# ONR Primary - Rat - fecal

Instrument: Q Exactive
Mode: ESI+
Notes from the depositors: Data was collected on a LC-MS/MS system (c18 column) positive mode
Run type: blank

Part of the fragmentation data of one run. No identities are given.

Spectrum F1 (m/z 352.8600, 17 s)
84.960 | 18%;
158.928 | 6%;
176.939 | 6%;
186.922 | 8%;
204.933 | 17%;
214.917 | 18%;
222.899 | 15%;
232.928 | 100%;
240.910 | 18%;
250.938 | 48%

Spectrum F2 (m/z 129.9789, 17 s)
55.935 | 10%;
56.965 | 97%;
70.981 | 16%;
71.952 | 25%;
84.960 | 12%;
88.953 | 100%;
88.991 | 13%;
102.022 | 16%;
106.963 | 17%;
107.001 | 16%

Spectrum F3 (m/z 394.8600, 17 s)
158.928 | 9%;
186.923 | 8%;
204.933 | 11%;
214.918 | 23%;
232.928 | 100%;
250.938 | 50%;
338.869 | 53%;
356.879 | 34%;
366.863 | 88%;
384.874 | 36%

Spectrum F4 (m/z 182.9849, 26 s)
84.960 | 100%;
92.026 | 2%;
102.970 | 16%;
111.974 | 2%;
120.981 | 4%;
125.986 | 9%;
131.974 | 3%;
143.996 | 19%;
162.007 | 4%

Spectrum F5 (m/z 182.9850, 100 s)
72.937 | 3%;
84.960 | 100%;
90.948 | 2%;
102.970 | 19%;
116.867 | 3%;
120.982 | 4%;
121.018 | 2%;
125.986 | 14%;
143.997 | 22%;
162.009 | 9%

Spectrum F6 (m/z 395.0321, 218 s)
54.995 | 6%;
81.976 | 7%;
108.934 | 6%;
274.154 | 8%;
355.047 | 12%;
367.038 | 100%;
385.048 | 86%

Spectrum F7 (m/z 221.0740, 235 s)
56.028 | 2%;
90.977 | 17%;
111.958 | 2%;
119.049 | 3%;
139.854 | 2%;
156.970 | 4%;
163.038 | 2%;
177.049 | 7%;
198.018 | 3%;
221.074 | 100%

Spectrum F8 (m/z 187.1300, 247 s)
83.086 | 22%;
86.041 | 8%;
88.022 | 100%;
122.964 | 22%;
164.983 | 15%;
187.126 | 50%

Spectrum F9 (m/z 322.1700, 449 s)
64.978 | 7%;
80.097 | 6%;
185.889 | 6%;
187.939 | 6%;
200.877 | 6%;
252.088 | 7%;
265.097 | 100%;
266.101 | 6%;
322.167 | 43%

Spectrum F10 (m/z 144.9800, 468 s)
62.929 | 20%;
103.956 | 11%;
121.966 | 100%;
144.982 | 5%

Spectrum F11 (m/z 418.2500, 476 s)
64.978 | 7%;
113.916 | 4%;
128.102 | 4%;
145.067 | 5%;
249.951 | 4%;
403.225 | 100%;
418.248 | 97%

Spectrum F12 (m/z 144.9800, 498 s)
62.929 | 20%;
103.955 | 12%;
121.966 | 100%;
144.982 | 5%

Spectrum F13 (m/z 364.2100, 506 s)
80.948 | 2%;
90.977 | 3%;
251.082 | 3%;
252.092 | 3%;
253.098 | 3%;
265.097 | 100%;
266.100 | 10%;
364.215 | 16%

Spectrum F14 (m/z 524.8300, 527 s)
51.010 | 5%;
58.890 | 6%;
162.067 | 7%;
184.889 | 100%;
196.959 | 6%;
197.186 | 7%;
252.876 | 63%;
320.864 | 32%

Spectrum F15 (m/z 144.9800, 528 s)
62.929 | 19%;
103.955 | 13%;
121.966 | 100%;
144.982 | 5%

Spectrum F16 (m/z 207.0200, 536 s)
115.964 | 100%;
116.972 | 5%;
133.975 | 32%;
156.991 | 4%;
165.991 | 6%;
184.001 | 12%

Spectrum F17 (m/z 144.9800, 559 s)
62.929 | 19%;
103.955 | 12%;
121.966 | 100%;
144.982 | 6%

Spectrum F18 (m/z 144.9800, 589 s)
62.929 | 17%;
103.955 | 12%;
121.966 | 100%;
144.982 | 6%

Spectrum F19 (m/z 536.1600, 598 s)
73.047 | 13%;
91.057 | 22%;
149.045 | 18%;
167.055 | 44%;
195.971 | 8%;
239.095 | 8%;
281.051 | 13%;
299.061 | 100%;
300.062 | 12%;
344.977 | 11%

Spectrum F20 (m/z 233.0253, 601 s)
87.977 | 60%;
100.862 | 7%;
101.975 | 7%;
104.008 | 100%;
105.004 | 9%;
147.014 | 33%;
187.882 | 8%;
205.149 | 7%

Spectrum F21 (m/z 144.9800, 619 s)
62.929 | 19%;
103.955 | 13%;
121.966 | 100%;
144.982 | 6%

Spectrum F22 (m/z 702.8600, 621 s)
56.057 | 4%;
70.968 | 4%;
90.977 | 40%;
156.868 | 4%;
158.964 | 41%;
226.952 | 100%;
372.918 | 5%

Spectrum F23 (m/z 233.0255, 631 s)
55.983 | 5%;
87.977 | 59%;
104.008 | 100%;
105.004 | 8%;
147.014 | 34%

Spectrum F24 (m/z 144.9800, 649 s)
62.929 | 19%;
103.955 | 13%;
121.966 | 100%;
144.982 | 6%

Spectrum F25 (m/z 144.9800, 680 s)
62.929 | 19%;
103.955 | 12%;
121.966 | 100%;
144.982 | 6%

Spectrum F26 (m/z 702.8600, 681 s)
70.991 | 5%;
71.956 | 5%;
90.977 | 58%;
117.860 | 6%;
133.892 | 6%;
158.964 | 55%;
217.249 | 5%;
226.951 | 100%;
227.949 | 7%;
246.130 | 6%

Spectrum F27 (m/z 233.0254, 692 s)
59.966 | 4%;
87.973 | 6%;
87.977 | 47%;
104.008 | 100%;
105.004 | 7%;
147.014 | 12%

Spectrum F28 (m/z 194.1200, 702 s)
50.922 | 4%;
58.066 | 23%;
89.060 | 7%;
135.044 | 65%;
194.117 | 100%

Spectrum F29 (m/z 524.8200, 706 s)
184.889 | 100%;
185.889 | 5%;
236.754 | 3%;
252.876 | 67%;
253.877 | 3%;
320.863 | 42%;
356.914 | 3%

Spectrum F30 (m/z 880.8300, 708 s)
64.978 | 42%;
90.977 | 15%;
91.915 | 3%;
158.964 | 9%;
200.952 | 100%;
226.952 | 11%;
336.927 | 21%;
404.914 | 4%

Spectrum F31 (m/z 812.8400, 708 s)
64.978 | 53%;
90.976 | 13%;
158.964 | 8%;
200.952 | 100%;
226.951 | 7%;
336.927 | 28%;
404.914 | 7%
